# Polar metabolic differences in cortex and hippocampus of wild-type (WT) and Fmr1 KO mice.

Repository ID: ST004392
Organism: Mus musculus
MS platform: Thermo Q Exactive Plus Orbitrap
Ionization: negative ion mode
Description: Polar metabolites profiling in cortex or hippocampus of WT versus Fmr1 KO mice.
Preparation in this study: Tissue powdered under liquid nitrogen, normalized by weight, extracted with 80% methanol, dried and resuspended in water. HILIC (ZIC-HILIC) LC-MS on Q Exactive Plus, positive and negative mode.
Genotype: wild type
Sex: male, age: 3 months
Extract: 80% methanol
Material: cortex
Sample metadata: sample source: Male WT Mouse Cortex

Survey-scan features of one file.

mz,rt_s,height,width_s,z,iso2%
94.979,11,1.4e6,48,-,-
107.035,12,7.5e5,6,-,-
145.051,14,7.2e5,28,1,-
91.029,14,6.0e5,7,-,-
107.035,15,1.6e6,10,-,-
112.050,18,7.9e5,18,-,-
106.040,28,5.1e6,6,-,-
107.035,28,1.7e6,12,-,-
91.029,28,5.5e5,6,1,-
134.035,28,4.5e5,18,-,-
112.050,33,7.4e5,13,-,-
91.029,39,4.7e5,6,-,-
132.056,43,5.2e5,4,-,-
132.056,52,4.9e5,4,-,-
76.969,53,5.0e5,7,-,-
76.969,59,5.1e5,25,-,-
83.024,61,1.0e6,22,-,-
109.039,61,8.0e5,12,1,-
89.023,63,1.4e6,16,-,-
107.035,65,1.8e6,13,1,-
132.056,65,1.1e6,13,-,-
145.051,65,6.6e5,22,-,-
91.029,65,5.7e5,18,-,-
130.040,65,4.6e5,7,-,-
171.067,65,4.4e5,16,-,-
118.040,65,4.3e5,12,-,-
94.979,68,1.3e6,28,-,-
112.050,71,8.7e5,28,-,-
91.029,74,4.5e5,4,-,-
166.053,75,8.9e5,13,-,-
89.023,81,1.4e6,29,-,-
806.547,84,1.1e6,16,1,17
857.520,84,6.5e5,16,1,18
822.542,84,5.2e5,17,1,19
834.531,85,4.5e6,12,1,17
885.551,85,2.5e6,16,1,16
76.969,85,4.4e5,53,-,-
883.536,85,4.3e5,13,1,-
416.761,86,1.6e6,9,2,-
788.546,87,7.5e5,13,1,-
132.056,88,8.6e5,17,-,-
94.979,90,1.2e6,13,-,-
374.245,90,1.0e6,13,1,-
888.625,90,5.7e5,15,1,-
771.932,91,4.5e6,10,2,-
734.914,91,1.2e6,10,2,-
770.925,91,6.0e5,10,2,-
938.485,93,1.4e6,10,2,-
283.264,95,7.0e6,27,1,-
83.024,95,1.1e6,7,-,-
281.249,95,8.0e5,29,1,7
311.169,96,2.4e6,21,1,5
325.184,96,1.9e6,26,1,2
265.148,96,1.4e6,16,1,6
339.200,96,8.0e5,27,-,-
107.035,97,1.5e6,9,1,-
303.233,97,1.0e6,19,1,3
109.039,97,8.3e5,10,-,-
611.651,97,2.0e6,11,1,-
256.236,97,2.0e6,26,1,-
611.986,97,1.1e6,13,-,-
612.320,97,4.4e5,11,1,-
917.480,98,9.5e7,13,2,-
916.473,98,9.0e6,11,2,-
931.495,98,6.2e6,14,2,-
101.944,98,4.9e6,9,-,-
102.000,98,4.5e6,13,-,-
102.055,98,2.4e6,7,-,-
101.942,98,1.6e6,7,-,-
101.998,98,1.5e6,14,-,-
297.153,98,1.2e6,16,1,-
930.486,98,6.1e5,13,2,-
82.028,98,4.5e5,9,-,-
255.233,100,1.2e7,26,-,-
903.465,100,1.6e6,11,2,-
102.111,100,1.0e6,10,-,-
102.053,100,6.5e5,6,-,-
611.317,100,1.9e6,11,-,-
227.201,100,7.5e5,20,1,-
599.321,101,2.9e6,24,1,-
736.356,101,4.9e5,13,3,-
620.293,101,7.7e5,23,-,-
106.040,103,4.8e6,9,-,-
102.056,103,2.1e6,9,-,-
132.056,103,1.0e6,6,-,-
252.073,103,8.8e5,10,1,9
568.268,103,5.2e5,22,1,8
120.055,103,4.7e5,6,-,-
925.476,103,4.4e5,14,2,-
236.096,104,5.0e5,9,1,5
619.289,106,2.3e6,23,-,-
199.170,106,2.0e6,14,1,-
89.023,106,1.3e6,4,1,-
597.305,106,5.5e5,23,1,-
571.289,107,1.2e6,22,1,6
171.138,107,6.8e5,13,1,-
351.218,108,9.0e5,12,1,3
333.207,108,4.7e5,12,1,2
556.326,110,4.8e5,22,1,-
157.122,111,1.1e7,10,1,-
722.353,111,4.9e6,12,3,-
731.697,111,1.2e6,12,3,-
94.979,113,1.1e6,23,-,-
143.107,114,1.6e6,6,1,-
163.076,119,5.7e5,9,-,-
242.176,119,5.2e5,8,1,-
89.023,120,1.5e6,12,-,-
83.024,120,1.1e6,9,-,-
91.029,120,5.6e5,7,-,-
145.051,120,5.2e5,13,-,-
514.285,120,4.5e5,10,1,-
78.743,121,8.3e5,9,-,-
129.091,121,5.7e5,9,-,-
625.541,122,1.2e6,4,-,-
632.048,122,1.1e6,5,2,-
708.350,123,8.9e7,6,3,-
717.693,123,1.1e7,7,3,-
707.679,123,6.7e6,6,3,-
78.707,123,4.8e6,4,-,-
625.040,123,3.2e6,4,1,-
624.789,123,2.6e6,4,2,-
699.006,123,1.2e6,4,3,-
631.797,123,9.3e5,4,2,-
717.021,123,7.1e5,6,3,-
833.389,123,6.6e5,6,3,-
79.782,123,6.5e5,6,-,-
713.682,123,6.4e5,7,3,-
79.745,123,5.9e5,6,-,-
614.537,123,8.6e6,5,1,-
614.287,123,6.5e6,4,2,-
604.537,123,3.2e6,5,1,-
615.039,123,2.9e6,4,1,-
621.545,123,2.0e6,4,2,-
621.294,123,1.9e6,4,2,-
611.043,123,1.7e6,5,2,-
610.792,123,1.4e6,5,2,-
237.124,123,1.1e6,7,1,4
603.532,123,7.3e5,4,-,-
285.126,123,7.0e5,5,1,-
290.088,123,5.9e5,7,1,-
614.034,123,4.9e5,4,-,-
613.783,123,4.8e5,4,-,-
581.184,123,4.5e5,8,1,7
604.036,124,9.0e6,5,1,-
603.785,124,7.8e6,5,2,-
805.382,124,2.7e6,6,3,-
819.386,124,1.9e6,6,3,-
115.075,124,9.5e5,10,1,-
78.705,124,7.4e5,6,-,-
603.281,124,6.2e5,4,-,-
829.064,124,4.9e5,6,3,-
549.648,124,4.8e5,4,-,-
727.037,124,4.8e5,7,3,-
814.726,124,4.5e5,6,3,-
112.050,130,9.7e5,48,-,-
166.053,133,7.8e5,29,-,-
213.963,140,7.2e5,19,1,-
106.040,143,3.7e6,12,1,2
107.035,143,1.3e6,10,1,-
120.056,143,4.6e5,10,-,-
131.035,143,4.4e5,9,-,-
130.040,143,4.4e5,10,-,-
112.050,145,1.0e6,17,1,-
102.055,145,7.4e5,74,-,-
134.006,146,5.5e5,28,-,-
89.023,149,1.6e6,123,-,-
94.979,153,1.1e6,35,-,-
132.056,156,7.0e5,7,-,-
107.035,159,4.9e5,6,-,-
112.050,161,7.6e5,10,-,-
107.035,162,1.1e6,19,1,-
83.024,162,8.0e5,13,-,-
145.051,162,5.2e5,7,1,-
106.040,164,3.4e6,30,-,-
132.056,164,7.3e5,17,-,-
109.039,164,6.9e5,42,1,-
166.053,168,7.2e5,12,-,-
94.979,171,1.1e6,14,-,-
112.050,174,7.4e5,16,-,-
94.979,177,1.1e6,7,-,-
132.056,179,5.5e5,4,-,-
121.040,184,3.3e6,22,-,-
125.034,184,1.0e6,27,-,-
132.056,184,5.5e5,4,-,-
166.053,187,7.8e5,10,-,-
106.040,192,3.4e6,9,-,-
112.050,192,6.8e5,14,-,-
94.979,194,1.1e6,36,-,-
112.050,205,9.4e5,13,-,-
106.040,210,2.1e6,17,-,-
102.055,210,5.9e5,38,-,-
121.040,210,5.5e5,9,-,-
109.039,210,4.4e5,32,-,-
134.046,214,1.2e6,6,-,-
132.056,214,4.7e5,10,1,-
112.050,216,7.1e5,7,-,-
111.019,217,6.8e5,15,-,-
106.040,221,1.5e6,7,-,-
111.019,224,9.4e5,9,-,-
106.040,229,1.3e6,4,-,-
102.055,239,5.8e5,4,-,-
111.019,240,1.3e6,17,1,-
106.040,243,2.8e6,10,1,-
83.024,243,6.0e5,19,-,-
109.040,243,5.7e5,7,-,-
266.090,246,9.8e5,23,-,-
135.043,247,8.4e5,14,-,-
541.173,249,5.3e6,23,1,4
533.187,249,2.5e6,20,1,4
540.176,249,1.3e6,23,-,-
134.046,250,4.7e7,26,1,-
288.072,250,7.5e5,33,1,-
192.033,250,4.6e5,29,1,5
112.050,252,9.6e5,17,-,-
102.055,252,7.6e5,14,-,-
217.119,253,7.7e5,26,-,-
106.040,254,3.0e6,6,-,-
107.035,254,1.5e6,23,1,-
166.053,254,7.5e5,49,-,-
132.056,254,6.7e5,6,-,-
83.024,254,6.2e5,6,-,-
134.049,254,6.1e5,7,-,-
145.051,254,5.2e5,6,-,-
102.055,260,6.5e5,9,-,-
218.103,263,9.2e6,43,-,-
87.007,264,1.4e6,19,1,-
102.055,266,5.6e5,20,-,-
76.969,269,4.2e5,9,-,-
219.106,270,9.3e5,42,-,-
166.053,270,8.3e5,9,-,-
166.053,282,7.6e5,14,-,-
112.050,283,1.1e6,23,1,-
462.173,283,6.0e5,14,1,5
164.071,289,4.3e6,19,1,-
106.040,289,2.6e6,16,1,1
109.040,289,5.6e5,12,1,-
132.056,289,5.5e5,22,1,-
166.017,290,1.4e7,22,1,5
410.088,291,6.8e5,19,1,2
89.023,292,2.7e6,45,-,-
102.055,292,6.0e5,12,1,-
243.062,292,2.6e6,22,1,-
111.019,293,9.9e6,24,1,1
181.050,295,4.0e6,22,1,-
425.121,295,9.3e5,17,1,-
279.039,295,5.9e5,23,1,32
495.118,295,1.0e6,20,1,3
487.132,296,9.9e5,18,1,-
196.028,298,6.5e5,23,1,5
178.017,300,1.1e7,22,1,4
76.969,300,4.3e5,19,-,-
89.023,303,3.5e7,6,-,-
94.979,303,1.1e6,92,-,-
341.080,305,1.2e6,15,-,-
160.061,308,5.7e5,20,-,-
83.024,309,6.0e5,4,-,-
89.023,311,1.1e8,11,-,-
106.040,311,4.8e6,4,1,-
107.035,311,1.6e6,4,-,-
109.039,311,7.5e5,4,-,-
145.051,311,7.0e5,4,-,-
92.024,311,5.6e5,20,-,-
131.035,311,5.2e5,4,-,-
91.029,311,4.9e5,4,-,-
130.040,311,4.8e5,6,-,-
157.051,311,4.6e5,4,-,-
171.067,311,4.5e5,6,-,-
121.051,311,4.4e5,6,-,-
120.056,311,4.4e5,6,-,-
188.060,313,5.1e5,19,-,-
135.030,315,1.0e7,20,1,-
189.057,315,2.1e6,17,-,-
89.020,315,7.5e5,9,-,-
157.012,315,6.1e5,23,1,-
293.052,316,7.1e5,13,1,-
94.979,318,1.2e6,4,-,-
89.023,319,1.7e8,10,-,-
106.040,320,2.5e6,6,-,-
107.035,320,9.7e5,6,-,-
112.050,320,8.1e5,26,-,-
221.012,320,7.0e5,20,-,-
132.056,320,6.4e5,6,-,-
109.039,320,4.8e5,6,-,-
83.024,320,4.4e5,6,-,-
166.053,322,7.5e5,43,-,-
288.986,322,7.0e5,20,-,-
89.050,322,4.6e5,11,-,-
187.041,323,4.2e7,21,1,-
130.086,323,4.4e6,14,1,-
91.027,323,1.3e6,23,1,-
270.976,323,1.1e6,22,-,-
87.007,325,7.5e5,26,-,-
89.023,326,1.8e8,10,1,1
186.045,326,1.1e7,21,-,-
128.034,329,2.5e6,7,-,-
102.055,329,6.6e5,30,-,-
89.023,332,1.3e8,9,-,-
106.040,332,1.7e6,11,-,-
107.035,332,7.2e5,4,-,-
107.035,338,4.4e5,6,-,-
217.083,340,1.6e6,27,1,-
76.969,340,5.4e5,10,-,-
102.055,342,5.8e5,6,-,-
135.030,345,9.4e6,24,-,-
169.017,345,1.5e6,19,1,5
94.979,345,1.4e6,20,-,-
289.056,345,4.3e5,34,-,-
535.155,346,1.9e6,19,-,-
90.026,346,7.0e5,4,-,-
267.074,348,3.3e7,23,1,1
330.069,348,5.5e5,17,-,-
557.137,348,7.1e5,24,-,-
128.034,349,6.1e6,29,1,-
76.969,349,5.4e5,9,-,-
536.158,349,4.2e5,19,1,4
102.055,350,6.8e5,9,-,-
543.140,351,4.3e5,22,-,-
106.040,353,1.8e6,7,1,-
148.043,353,1.0e6,20,1,5
107.035,353,6.7e5,7,-,-
94.979,356,1.8e6,11,-,-
111.019,356,6.0e5,20,1,-
155.009,356,5.3e5,20,-,-
89.023,358,1.6e7,7,-,-
203.082,358,2.7e6,19,1,-
112.050,358,7.6e5,6,-,-
102.055,359,6.6e5,19,-,-
187.072,362,3.7e6,24,1,-
199.072,362,6.7e5,22,1,-
177.033,365,5.8e5,24,-,-
89.023,366,1.4e7,10,-,-
129.018,368,7.2e5,30,-,-
146.045,369,2.1e6,23,1,-
76.969,371,8.3e5,17,-,-
377.049,371,4.7e5,32,1,4
79.956,372,4.5e5,6,-,-
112.050,375,7.5e5,12,-,-
166.053,375,7.4e5,33,-,-
189.040,376,1.5e6,25,1,-
106.980,376,5.4e5,10,-,-
242.078,378,2.3e6,18,1,1
93.033,378,1.6e6,379,-,-
79.956,378,6.4e5,14,-,-
124.990,379,2.9e7,22,1,5
272.972,379,5.9e5,13,-,-
89.023,381,1.4e7,10,-,-
106.980,381,5.8e5,7,-,-
185.021,382,7.8e6,30,-,-
94.979,382,3.4e6,38,-,-
102.055,384,8.9e5,94,-,-
89.023,385,1.4e7,12,1,-
106.980,387,4.8e5,6,-,-
243.062,392,1.3e6,16,1,-
76.969,397,9.6e5,91,-,-
106.040,397,4.9e5,6,-,-
89.023,400,1.2e7,10,-,-
116.070,400,2.5e6,19,1,-
173.056,400,9.1e5,17,1,-
166.053,400,7.0e5,12,-,-
112.050,400,6.7e5,6,-,-
151.025,401,9.2e6,19,1,-
89.023,404,9.4e6,10,-,-
112.050,404,5.7e5,6,-,-
106.040,407,4.4e5,9,-,-
166.053,408,6.8e5,6,-,-
282.085,410,3.4e6,19,1,1
112.050,411,5.7e5,6,-,-
89.023,414,1.0e7,7,-,-
94.979,414,2.5e6,12,-,-
114.055,414,1.7e6,19,1,-
166.053,414,5.6e5,7,-,-
172.957,414,5.4e5,55,-,-
129.018,415,1.4e6,91,1,-
202.048,418,4.6e5,19,1,-
383.123,420,7.5e5,12,1,3
354.032,420,5.0e5,13,1,6
180.066,421,8.0e6,17,1,-
142.998,421,8.9e5,20,-,-
151.060,424,6.2e5,19,-,-
212.023,424,4.8e5,14,-,-
89.023,425,8.4e6,9,-,-
94.979,425,2.5e6,10,-,-
112.050,425,5.7e5,9,-,-
341.172,425,4.2e5,13,1,2
89.023,431,8.2e6,10,-,-
383.114,433,7.1e5,14,1,2
101.023,434,6.9e5,23,1,-
112.050,434,5.7e5,7,-,-
166.053,434,5.4e5,23,-,-
173.092,436,6.9e5,16,-,-
106.040,436,4.8e5,6,-,-
94.979,438,2.5e6,14,-,-
327.057,438,5.0e5,16,1,-
135.029,440,1.5e7,17,1,1
89.023,440,7.9e6,9,-,-
112.050,441,6.4e5,16,-,-
287.052,446,1.1e6,16,1,3
111.019,446,8.5e5,17,1,-
572.081,446,4.8e6,20,1,4
89.023,450,7.9e6,10,-,-
